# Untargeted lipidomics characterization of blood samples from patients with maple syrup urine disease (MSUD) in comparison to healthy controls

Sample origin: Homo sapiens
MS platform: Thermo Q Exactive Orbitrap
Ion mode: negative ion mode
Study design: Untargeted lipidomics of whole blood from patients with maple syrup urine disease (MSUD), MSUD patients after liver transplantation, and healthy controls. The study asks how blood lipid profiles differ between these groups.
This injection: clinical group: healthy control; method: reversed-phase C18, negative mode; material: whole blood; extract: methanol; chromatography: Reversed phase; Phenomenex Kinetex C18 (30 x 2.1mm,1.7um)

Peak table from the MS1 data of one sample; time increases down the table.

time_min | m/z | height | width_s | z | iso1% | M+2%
1.76 | 343.0372 | 7.6e3 | 8 | - | - | -
1.76 | 299.0062 | 7.3e3 | 6 | - | - | -
1.77 | 634.1792 | 9.4e4 | 11 | - | - | -
1.77 | 485.2788 | 2.7e4 | 3 | - | - | -
1.77 | 631.1836 | 2.6e4 | 10 | - | - | -
1.77 | 1232.3398 | 2.1e4 | 9 | - | - | -
1.77 | 457.3534 | 1.3e4 | 8 | - | - | -
1.77 | 287.9941 | 7.3e3 | 6 | - | - | -
1.77 | 543.3176 | 7.0e3 | 4 | - | - | -
1.78 | 570.2837 | 8.4e4 | 2 | - | - | -
1.78 | 277.2172 | 7.6e4 | 4 | 1 | 17 | -
1.78 | 480.3328 | 2.8e4 | 3 | 1 | 29 | -
1.78 | 563.2179 | 2.2e4 | 2 | - | - | -
1.78 | 529.3050 | 1.6e4 | 3 | - | - | -
1.78 | 650.1394 | 1.2e4 | 9 | - | - | -
1.78 | 573.3311 | 8.3e3 | 2 | - | - | -
1.79 | 505.2126 | 2.6e4 | 2 | - | - | -
1.79 | 329.1607 | 1.1e4 | 16 | - | - | -
1.79 | 285.1344 | 8.4e3 | 6 | - | - | -
1.79 | 137.0230 | 7.4e3 | 5 | - | - | -
1.79 | 303.1450 | 7.1e3 | 7 | - | - | -
1.80 | 460.2448 | 3.9e4 | 4 | 1 | 23 | -
1.80 | 159.9381 | 3.8e4 | 40 | - | - | -
1.80 | 255.2464 | 1.4e4 | 5 | - | - | -
1.80 | 993.4122 | 1.4e4 | 3 | 1 | 84 | -
1.80 | 311.2956 | 1.2e4 | 33 | - | - | -
1.80 | 255.1238 | 1.1e4 | 33 | - | - | -
1.80 | 316.8903 | 1.0e4 | 41 | - | - | -
1.80 | 476.2183 | 9.7e3 | 2 | - | - | -
1.80 | 371.2441 | 8.8e3 | 5 | - | - | -
1.80 | 568.1792 | 6.9e3 | 4 | - | - | -
1.81 | 160.9344 | 1.1e5 | 61 | - | - | -
1.81 | 337.1844 | 3.9e4 | 9 | 1 | 26 | -
1.81 | 635.3810 | 2.2e4 | 3 | - | - | -
1.81 | 464.3464 | 7.4e3 | 2 | - | - | -
1.81 | 457.2360 | 7.0e4 | 4 | 1 | 29 | -
1.81 | 323.1897 | 4.7e4 | 3 | - | - | -
1.81 | 712.1391 | 1.1e4 | 3 | - | - | -
1.81 | 130.0577 | 1.0e4 | 62 | - | - | -
1.81 | 229.1805 | 8.0e3 | 5 | - | - | -
1.82 | 433.2360 | 1.0e5 | 5 | - | - | -
1.82 | 421.2266 | 8.4e4 | 3 | 1 | 24 | -
1.82 | 452.2782 | 5.4e4 | 3 | - | - | -
1.82 | 694.3574 | 1.6e4 | 3 | - | - | -
1.82 | 142.9429 | 7.5e3 | 5 | - | - | -
1.82 | 653.5364 | 6.5e3 | 5 | - | - | -
1.83 | 546.2839 | 3.7e4 | 3 | - | - | -
1.83 | 496.2682 | 3.6e4 | 3 | - | - | -
1.83 | 323.2591 | 2.9e4 | 3 | - | - | -
1.83 | 270.2157 | 2.2e4 | 46 | - | - | -
1.83 | 531.2728 | 1.7e4 | 4 | - | - | -
1.83 | 299.2228 | 1.4e4 | 28 | - | - | -
1.83 | 309.2801 | 1.3e4 | 53 | - | - | -
1.83 | 383.2804 | 9.5e3 | 6 | - | - | -
1.83 | 233.1027 | 7.4e3 | 4 | - | - | -
1.83 | 367.2853 | 7.3e3 | 5 | - | - | -
1.84 | 600.3309 | 1.9e5 | 3 | 1 | 32 | -
1.84 | 576.3308 | 1.8e5 | 4 | 1 | 32 | -
1.84 | 507.2728 | 5.8e4 | 3 | - | - | -
1.84 | 583.1869 | 3.8e4 | 3 | - | - | -
1.84 | 469.3535 | 1.4e4 | 2 | - | - | -
1.84 | 141.0178 | 1.3e4 | 18 | - | - | -
1.84 | 181.0861 | 1.2e4 | 36 | - | - | -
1.84 | 389.1799 | 1.1e4 | 5 | - | - | -
1.84 | 161.9125 | 1.0e4 | 7 | - | - | -
1.84 | 237.9163 | 9.6e3 | 55 | - | - | -
1.84 | 172.0969 | 6.3e3 | 4 | - | - | -
1.85 | 437.3271 | 2.3e4 | 5 | - | - | -
1.85 | 495.3810 | 1.3e4 | 2 | - | - | -
1.85 | 171.0765 | 8.0e3 | 13 | - | - | -
1.86 | 608.3571 | 2.8e4 | 2 | - | - | -
1.86 | 456.3330 | 2.8e4 | 3 | - | - | -
1.86 | 434.2393 | 2.1e4 | 4 | - | - | -
1.86 | 467.1958 | 1.5e4 | 5 | - | - | -
1.86 | 227.0146 | 1.3e4 | 104 | - | - | -
1.86 | 810.5292 | 1.3e4 | 35 | - | - | -
1.86 | 289.1294 | 1.2e4 | 3 | - | - | -
1.86 | 399.2753 | 1.0e4 | 8 | - | - | -
1.86 | 177.0911 | 7.8e3 | 5 | - | - | -
1.87 | 498.2626 | 1.0e5 | 3 | 1 | 27 | -
1.87 | 158.9379 | 7.8e4 | 56 | - | - | -
1.87 | 407.1873 | 7.6e4 | 4 | 1 | 24 | -
1.87 | 424.2471 | 6.2e4 | 3 | 1 | 25 | -
1.87 | 183.0117 | 5.1e4 | 6 | - | - | -
1.87 | 611.0370 | 5.1e4 | 3 | - | - | -
1.87 | 147.7898 | 5.0e4 | 5 | - | - | -
1.87 | 410.1619 | 3.2e4 | 5 | - | - | -
1.87 | 423.1617 | 1.8e4 | 4 | - | - | -
1.87 | 365.2698 | 1.7e4 | 3 | - | - | -
1.87 | 306.2521 | 1.2e4 | 39 | - | - | -
1.87 | 146.8738 | 9.6e3 | 3 | - | - | -
1.87 | 297.2798 | 9.5e3 | 10 | - | - | -
1.87 | 283.1915 | 9.1e3 | 7 | - | - | -
1.87 | 438.2943 | 9.0e3 | 10 | - | - | -
1.87 | 134.8637 | 7.9e3 | 5 | - | - | -
1.87 | 339.3269 | 7.5e3 | 5 | - | - | -
1.87 | 201.0153 | 6.6e3 | 11 | - | - | -
1.88 | 299.2591 | 1.7e5 | 5 | 1 | 18 | -
1.88 | 474.2626 | 8.2e4 | 3 | 1 | 28 | -
1.88 | 250.1447 | 6.5e4 | 3 | - | - | -
1.88 | 621.3047 | 5.4e4 | 3 | - | - | -
1.88 | 313.2386 | 4.3e4 | 5 | - | - | -
1.88 | 367.2158 | 3.7e4 | 3 | - | - | -
1.88 | 441.3586 | 2.3e4 | 2 | - | - | -
1.88 | 220.9956 | 1.0e4 | 44 | - | - | -
1.88 | 152.0341 | 8.2e3 | 6 | - | - | -
1.89 | 483.3692 | 2.8e4 | 8 | - | - | -
1.89 | 537.4159 | 1.1e4 | 2 | - | - | -
1.89 | 464.3460 | 8.4e3 | 5 | - | - | -
1.89 | 283.2478 | 6.9e3 | 10 | - | - | -
1.89 | 351.2025 | 6.7e3 | 7 | - | - | -
1.90 | 571.2888 | 1.6e5 | 3 | 1 | 30 | -
1.90 | 496.2682 | 8.7e4 | 3 | 1 | 31 | -
1.90 | 452.2785 | 6.1e4 | 3 | 1 | 26 | -
1.90 | 347.2592 | 1.6e4 | 4 | - | - | -
1.90 | 355.2854 | 1.3e4 | 12 | - | - | -
1.90 | 200.8581 | 2.0e4 | 13 | - | - | -
1.90 | 411.2420 | 2.0e4 | 4 | - | - | -
1.90 | 143.0199 | 9.4e3 | 10 | - | - | -
1.90 | 343.0372 | 7.3e3 | 5 | - | - | -
1.90 | 153.0546 | 7.0e3 | 4 | - | - | -
1.91 | 462.2604 | 3.1e4 | 3 | - | - | -
1.91 | 305.2156 | 3.1e4 | 8 | - | - | -
1.91 | 624.3152 | 1.4e4 | 2 | - | - | -
1.91 | 415.2701 | 1.4e4 | 12 | - | - | -
1.91 | 455.2683 | 1.4e4 | 2 | - | - | -
1.91 | 634.3337 | 1.2e4 | 2 | - | - | -
1.91 | 297.1347 | 9.2e3 | 7 | - | - | -
1.92 | 275.2017 | 1.1e5 | 3 | 1 | 20 | -
1.92 | 713.3524 | 2.6e4 | 2 | - | - | -
1.92 | 538.3151 | 1.7e4 | 2 | - | - | -
1.92 | 720.4458 | 1.5e4 | 3 | - | - | -
1.92 | 221.1543 | 1.1e4 | 5 | - | - | -
1.92 | 136.0754 | 8.9e3 | 46 | - | - | -
1.92 | 201.1490 | 8.3e3 | 48 | - | - | -
1.92 | 734.3886 | 7.7e3 | 2 | - | - | -
1.92 | 181.0974 | 7.1e3 | 3 | - | - | -
1.93 | 570.3413 | 1.7e5 | 3 | 1 | 40 | 9
1.93 | 146.9648 | 5.4e4 | 57 | - | - | -
1.93 | 478.2940 | 3.9e4 | 6 | 1 | 35 | -
1.93 | 362.2372 | 1.7e4 | 2 | - | - | -
1.93 | 328.2365 | 9.8e3 | 11 | - | - | -
1.93 | 329.1606 | 8.2e3 | 4 | - | - | -
1.93 | 285.1344 | 7.5e3 | 2 | - | - | -
1.94 | 638.3313 | 6.6e4 | 3 | 1 | 32 | -
1.94 | 392.2573 | 5.8e4 | 6 | 1 | 25 | -
1.94 | 489.3586 | 2.0e4 | 4 | - | - | -
1.94 | 243.1963 | 8.3e3 | 7 | - | - | -
1.95 | 515.6807 | 1.3e5 | 3 | 2 | 37 | -
1.95 | 572.2996 | 1.2e5 | 2 | 1 | 26 | -
1.95 | 403.1950 | 4.5e4 | 5 | 1 | 33 | -
1.95 | 249.1493 | 2.3e4 | 4 | - | - | -
1.95 | 332.1738 | 1.7e4 | 4 | - | - | -
1.95 | 417.2857 | 1.6e4 | 2 | - | - | -
1.95 | 303.1998 | 1.5e4 | 3 | - | - | -
1.95 | 255.2217 | 1.5e4 | 38 | - | - | -
1.95 | 414.2943 | 1.3e4 | 35 | - | - | -
1.95 | 315.1453 | 1.0e4 | 10 | - | - | -
1.95 | 341.1091 | 8.4e3 | 58 | - | - | -
1.96 | 450.2626 | 1.2e5 | 3 | 1 | 23 | -
1.96 | 751.4342 | 5.8e4 | 3 | 1 | 43 | -
1.96 | 544.2652 | 1.1e4 | 6 | - | - | -
1.96 | 459.2520 | 9.1e3 | 2 | - | - | -
1.96 | 182.0813 | 8.8e3 | 4 | - | - | -
1.96 | 337.2056 | 2.0e5 | 3 | 1 | 17 | -
1.96 | 422.3276 | 8.8e4 | 3 | 1 | 30 | -
1.96 | 438.3588 | 6.6e4 | 3 | - | - | -
1.96 | 506.3483 | 5.9e4 | 3 | - | - | -
1.96 | 904.5562 | 2.7e4 | 5 | 1 | 41 | -
1.96 | 468.2735 | 2.5e4 | 2 | - | - | -
1.96 | 158.1175 | 2.0e4 | 2 | - | - | -
1.96 | 339.2535 | 1.8e4 | 9 | - | - | -
1.96 | 416.3102 | 1.4e4 | 45 | - | - | -
1.96 | 202.1078 | 1.2e4 | 2 | - | - | -
1.96 | 407.2653 | 1.1e4 | 7 | - | - | -
1.96 | 171.9459 | 1.1e4 | 5 | - | - | -
1.96 | 653.5354 | 9.3e3 | 5 | - | - | -
1.96 | 271.1551 | 9.1e3 | 4 | - | - | -
1.96 | 617.0616 | 8.9e3 | 2 | - | - | -
1.97 | 330.2469 | 2.5e4 | 2 | - | - | -
1.97 | 589.2849 | 1.7e4 | 10 | - | - | -
1.97 | 202.9868 | 1.0e4 | 50 | - | - | -
1.97 | 469.3531 | 9.3e3 | 4 | - | - | -
1.97 | 253.1445 | 9.1e3 | 15 | - | - | -
1.98 | 251.2014 | 1.8e5 | 4 | 1 | 18 | -
1.98 | 429.2858 | 6.6e4 | 7 | 1 | 25 | -
1.99 | 409.2360 | 2.0e5 | 3 | 1 | 21 | -
1.99 | 307.1948 | 1.6e5 | 3 | 1 | 14 | -
1.99 | 517.3895 | 4.7e4 | 4 | - | - | -
1.99 | 466.2937 | 2.9e4 | 3 | - | - | -
1.99 | 449.3272 | 2.3e4 | 7 | - | - | -
1.99 | 214.1525 | 1.2e4 | 15 | - | - | -
1.99 | 1117.6124 | 9.8e3 | 3 | - | - | -
2.00 | 415.2634 | 7.3e4 | 3 | - | - | -
2.00 | 439.3431 | 1.9e4 | 6 | - | - | -
2.00 | 197.0812 | 1.2e4 | 33 | - | - | -
2.01 | 381.2316 | 1.4e5 | 3 | 1 | 25 | -
2.01 | 528.3092 | 1.4e5 | 3 | 1 | 30 | -
2.01 | 1121.6777 | 9.1e4 | 3 | 1 | 52 | -
2.01 | 358.2422 | 8.5e4 | 5 | 1 | 24 | -
2.01 | 149.0082 | 8.0e4 | 2 | - | - | -
2.01 | 588.3299 | 7.2e4 | 3 | - | - | -
2.01 | 465.3585 | 5.9e4 | 17 | - | - | -
2.01 | 684.3498 | 5.5e4 | 3 | - | - | -
2.01 | 421.2031 | 5.4e4 | 4 | 1 | 28 | -
2.01 | 136.0574 | 4.7e4 | 4 | - | - | -
2.01 | 535.4004 | 3.9e4 | 7 | - | - | -
2.01 | 285.2436 | 2.9e4 | 7 | - | - | -
2.01 | 323.2591 | 2.8e4 | 4 | - | - | -
2.01 | 844.5162 | 2.4e4 | 5 | - | - | -
2.01 | 289.1292 | 2.0e4 | 7 | - | - | -
2.01 | 373.0452 | 1.8e4 | 6 | - | - | -
2.01 | 259.0821 | 1.5e4 | 7 | - | - | -
2.01 | 424.1779 | 1.4e4 | 4 | - | - | -
2.01 | 301.1658 | 1.4e4 | 10 | - | - | -
2.01 | 136.0753 | 1.4e4 | 4 | - | - | -
2.01 | 343.2126 | 1.4e4 | 23 | - | - | -
2.01 | 219.0506 | 1.3e4 | 29 | - | - | -
2.01 | 593.1220 | 1.3e4 | 7 | - | - | -
2.01 | 243.0872 | 1.3e4 | 13 | - | - | -
2.03 | 858.5332 | 1.3e5 | 3 | 1 | 40 | -
2.03 | 580.3263 | 1.2e5 | 3 | 1 | 42 | -
2.03 | 509.2881 | 9.3e4 | 3 | - | - | -
2.03 | 554.3011 | 7.6e4 | 3 | - | - | -
2.03 | 720.3575 | 7.0e4 | 3 | 1 | 44 | -
2.03 | 676.3241 | 5.9e4 | 3 | - | - | -
2.03 | 433.2357 | 4.9e4 | 4 | - | - | -
2.03 | 608.3565 | 4.9e4 | 3 | - | - | -
2.03 | 144.5874 | 4.0e4 | 4 | - | - | -
2.03 | 1133.4937 | 3.9e4 | 4 | 1 | 69 | -
2.03 | 754.3090 | 2.7e4 | 4 | - | - | -
2.03 | 646.3340 | 2.7e4 | 2 | - | - | -
2.03 | 636.2615 | 2.6e4 | 5 | - | - | -
2.03 | 755.3066 | 2.6e4 | 2 | - | - | -
2.03 | 616.3010 | 2.6e4 | 5 | - | - | -
2.03 | 606.2822 | 2.1e4 | 4 | - | - | -
2.03 | 311.2592 | 2.0e4 | 19 | - | - | -
2.03 | 515.2387 | 1.9e4 | 2 | - | - | -
2.03 | 662.3290 | 1.9e4 | 6 | - | - | -
2.03 | 301.1294 | 1.6e4 | 12 | - | - | -
2.03 | 180.9226 | 1.5e4 | 58 | - | - | -
2.03 | 597.2825 | 1.4e4 | 8 | - | - | -
2.03 | 247.0822 | 1.4e4 | 5 | - | - | -
2.03 | 203.0553 | 1.3e4 | 12 | - | - | -
2.04 | 149.0083 | 1.7e5 | 2 | - | - | -
2.04 | 425.2579 | 8.9e4 | 3 | - | - | -
2.04 | 438.2625 | 5.9e4 | 4 | - | - | -
2.04 | 394.2727 | 3.2e4 | 7 | - | - | -
2.04 | 451.3430 | 2.8e4 | 7 | - | - | -
2.04 | 666.3626 | 2.7e4 | 3 | - | - | -
2.04 | 509.3850 | 2.6e4 | 6 | - | - | -
2.04 | 510.2850 | 2.4e4 | 3 | - | - | -
2.04 | 287.1501 | 1.8e4 | 21 | - | - | -
2.04 | 331.2643 | 1.7e4 | 20 | - | - | -
2.04 | 392.2889 | 1.5e4 | 5 | - | - | -
2.04 | 618.7973 | 1.5e4 | 4 | - | - | -
2.04 | 150.0079 | 1.5e4 | 4 | - | - | -
2.04 | 181.0860 | 1.2e4 | 5 | - | - | -
2.04 | 1019.6112 | 9.3e4 | 3 | 1 | 55 | -
2.04 | 435.2515 | 9.0e4 | 5 | 1 | 25 | -
2.04 | 581.2872 | 8.3e4 | 6 | 2 | 58 | -
2.04 | 313.2385 | 6.1e4 | 5 | 1 | 20 | -
2.04 | 469.2840 | 5.1e4 | 3 | - | - | -
2.04 | 166.0393 | 3.5e4 | 3 | - | - | -
2.04 | 369.3011 | 3.2e4 | 6 | - | - | -
2.04 | 218.0059 | 2.9e4 | 80 | - | - | -
2.04 | 167.0367 | 2.3e4 | 4 | - | - | -
2.04 | 329.2488 | 2.2e4 | 34 | - | - | -
2.04 | 467.3371 | 1.9e4 | 4 | - | - | -
2.04 | 1110.6099 | 1.7e4 | 2 | 1 | 101 | -
2.04 | 548.2991 | 1.6e4 | 2 | - | - | -
2.04 | 393.1715 | 1.1e4 | 5 | - | - | -
2.05 | 582.2813 | 6.2e4 | 3 | 1 | 37 | -
2.05 | 995.6104 | 5.0e4 | 4 | 1 | 61 | -
2.05 | 513.3103 | 2.5e4 | 2 | - | - | -
2.05 | 557.3330 | 2.2e4 | 19 | - | - | -
2.05 | 653.3013 | 1.2e4 | 4 | - | - | -
2.05 | 341.2696 | 1.1e4 | 3 | - | - | -
2.05 | 558.2815 | 9.1e4 | 2 | 1 | 25 | -
2.05 | 339.2902 | 4.3e4 | 8 | - | - | -
2.05 | 299.2016 | 3.3e4 | 6 | - | - | -
2.05 | 367.2314 | 2.2e4 | 14 | - | - | -
2.05 | 1135.6227 | 2.1e4 | 5 | - | - | -
2.05 | 768.4469 | 2.0e4 | 2 | - | - | -
2.06 | 1109.6090 | 3.5e4 | 5 | - | - | -
2.06 | 485.3849 | 3.1e4 | 2 | - | - | -
2.06 | 413.3273 | 2.4e4 | 4 | - | - | -
2.06 | 523.0206 | 1.6e4 | 2 | - | - | -
2.06 | 590.2926 | 1.5e4 | 7 | - | - | -
2.06 | 450.3588 | 1.3e4 | 2 | - | - | -
2.07 | 628.3620 | 1.8e5 | 3 | 1 | 33 | -
2.07 | 664.4198 | 1.4e5 | 3 | 1 | 34 | -
2.07 | 305.2484 | 1.1e5 | 3 | 1 | 26 | -
2.07 | 566.3465 | 9.0e4 | 3 | - | - | -
2.07 | 441.2790 | 6.0e4 | 2 | - | - | -
2.07 | 528.2730 | 3.5e4 | 3 | - | - | -
2.07 | 405.3011 | 1.8e4 | 3 | - | - | -
2.07 | 519.4058 | 1.7e4 | 2 | - | - | -
2.07 | 197.0924 | 1.2e4 | 4 | - | - | -
2.08 | 508.3639 | 4.5e4 | 3 | - | - | -
2.08 | 384.2578 | 4.1e4 | 4 | - | - | -
2.08 | 255.2189 | 2.5e4 | 29 | - | - | -
2.08 | 353.3061 | 9.9e3 | 5 | - | - | -
2.09 | 415.3217 | 1.6e5 | 3 | 1 | 28 | -
2.09 | 398.3274 | 9.0e4 | 3 | - | - | -
2.09 | 414.3588 | 8.7e4 | 3 | 1 | 25 | -
2.09 | 669.2962 | 7.6e4 | 3 | 1 | 47 | -
2.09 | 722.5343 | 6.5e4 | 3 | 1 | 58 | -
2.09 | 391.2856 | 6.2e4 | 3 | - | - | -
2.09 | 953.6803 | 3.0e4 | 3 | - | - | -
2.09 | 540.3517 | 2.5e4 | 2 | - | - | -
2.09 | 354.3377 | 2.5e4 | 2 | - | - | -
2.09 | 255.2467 | 2.3e4 | 5 | - | - | -
2.09 | 411.3117 | 1.7e4 | 8 | - | - | -
2.09 | 465.3218 | 1.2e4 | 5 | - | - | -
2.10 | 309.2048 | 1.5e5 | 3 | 1 | 18 | -
2.10 | 239.2013 | 1.4e5 | 8 | 1 | 18 | -
2.10 | 351.2211 | 1.2e5 | 3 | 1 | 19 | -
2.10 | 489.3583 | 2.9e4 | 5 | - | - | -
2.10 | 345.2047 | 2.7e4 | 2 | - | - | -
2.10 | 557.4969 | 2.6e4 | 2 | - | - | -
2.10 | 464.2783 | 2.5e4 | 3 | - | - | -
2.10 | 453.3588 | 2.4e4 | 5 | - | - | -
2.10 | 431.3012 | 1.6e4 | 5 | - | - | -
2.10 | 255.1238 | 1.6e4 | 9 | - | - | -
2.10 | 810.5286 | 1.3e4 | 3 | - | - | -
2.10 | 428.8739 | 1.2e4 | 3 | - | - | -
2.10 | 160.9727 | 1.2e4 | 5 | - | - | -
2.11 | 359.2204 | 1.8e5 | 3 | 1 | 24 | -
2.11 | 213.4990 | 6.4e4 | 3 | - | - | -
2.11 | 450.2628 | 4.2e4 | 3 | - | - | -
2.11 | 582.2940 | 2.1e4 | 3 | - | - | -
2.11 | 444.3049 | 2.1e4 | 3 | - | - | -
2.11 | 595.3033 | 2.0e4 | 2 | - | - | -
2.11 | 611.1435 | 1.9e4 | 5 | - | - | -
2.11 | 285.2072 | 1.8e4 | 32 | - | - | -
2.11 | 447.3121 | 1.4e4 | 5 | - | - | -
2.11 | 215.1647 | 1.3e4 | 45 | - | - | -
2.11 | 303.1448 | 1.1e4 | 5 | - | - | -
2.11 | 255.1599 | 1.1e4 | 14 | - | - | -
2.12 | 321.2105 | 1.5e5 | 3 | - | - | -
2.12 | 457.3647 | 4.0e4 | 4 | - | - | -
2.12 | 511.3999 | 3.5e4 | 4 | - | - | -
2.12 | 629.0034 | 3.3e4 | 2 | - | - | -
2.12 | 431.2266 | 3.0e4 | 7 | - | - | -
2.12 | 568.9813 | 3.0e4 | 2 | - | - | -
2.12 | 443.3165 | 2.4e4 | 9 | - | - | -
2.12 | 434.2673 | 1.9e4 | 3 | - | - | -
2.12 | 138.0184 | 1.5e4 | 118 | - | - | -
2.13 | 353.2157 | 1.1e5 | 4 | 1 | 21 | -
2.13 | 530.3249 | 3.9e4 | 4 | - | - | -
2.13 | 738.4372 | 3.6e4 | 3 | - | - | -
2.13 | 147.0286 | 2.2e4 | 23 | - | - | -
2.13 | 283.2279 | 1.6e4 | 4 | - | - | -
2.14 | 652.3242 | 1.1e5 | 4 | - | - | -
2.14 | 584.3564 | 1.0e5 | 3 | 1 | 60 | -
2.14 | 265.2172 | 9.8e4 | 3 | - | - | -
2.14 | 772.5498 | 8.0e4 | 4 | 1 | 41 | -
2.14 | 395.2469 | 7.7e4 | 4 | - | - | -
2.14 | 203.0917 | 7.3e4 | 15 | - | - | -
2.14 | 145.0494 | 6.3e4 | 17 | - | - | -
2.14 | 592.3001 | 5.0e4 | 4 | - | - | -
2.14 | 718.3529 | 3.3e4 | 3 | - | - | -
2.14 | 172.1049 | 2.4e4 | 29 | - | - | -
2.14 | 289.1294 | 2.0e4 | 9 | - | - | -
2.14 | 161.0992 | 1.9e4 | 11 | - | - | -
2.14 | 576.3311 | 1.8e4 | 4 | - | - | -
2.14 | 162.0478 | 1.8e4 | 30 | - | - | -
2.14 | 329.1605 | 1.7e4 | 14 | - | - | -
2.14 | 201.1488 | 1.6e4 | 8 | - | - | -
2.14 | 199.0604 | 1.1e4 | 6 | - | - | -
2.15 | 556.3266 | 1.8e5 | 3 | 1 | 38 | -
2.15 | 1075.6941 | 1.7e5 | 2 | 1 | 58 | -
2.15 | 530.3019 | 1.6e5 | 3 | 1 | 29 | 45
2.15 | 424.3433 | 1.3e5 | 3 | 1 | 30 | -
2.15 | 696.3578 | 1.1e5 | 4 | 1 | 50 | 29
2.15 | 138.5873 | 9.5e4 | 4 | - | - | -
2.15 | 409.2358 | 7.0e4 | 3 | - | - | -
2.15 | 1131.6799 | 6.3e4 | 3 | - | - | -
2.15 | 1109.4954 | 5.8e4 | 3 | - | - | -
2.15 | 730.3077 | 4.3e4 | 3 | - | - | -
2.15 | 612.2603 | 3.7e4 | 3 | - | - | -
2.15 | 158.1176 | 3.7e4 | 6 | - | - | -
2.15 | 1119.6297 | 3.4e4 | 6 | 1 | 71 | -
2.15 | 712.3359 | 3.2e4 | 3 | - | - | -
2.15 | 267.1714 | 2.5e4 | 8 | - | - | -
2.15 | 834.5316 | 2.3e4 | 6 | - | - | -
2.15 | 491.2395 | 2.3e4 | 3 | - | - | -
2.15 | 161.0808 | 2.3e4 | 11 | - | - | -
2.15 | 638.3284 | 2.1e4 | 5 | - | - | -
2.15 | 247.0822 | 2.1e4 | 5 | - | - | -
2.15 | 309.2801 | 2.0e4 | 13 | - | - | -
2.15 | 414.2944 | 1.8e4 | 13 | - | - | -
2.15 | 282.2438 | 1.8e4 | 6 | - | - | -
2.15 | 167.0703 | 1.6e4 | 34 | - | - | -
2.15 | 285.1345 | 1.6e4 | 7 | - | - | -
2.15 | 376.2966 | 1.5e4 | 10 | - | - | -
2.15 | 315.1451 | 1.5e4 | 13 | - | - | -
2.16 | 546.2807 | 1.1e5 | 4 | - | - | -
2.16 | 440.3741 | 1.1e5 | 3 | - | - | -
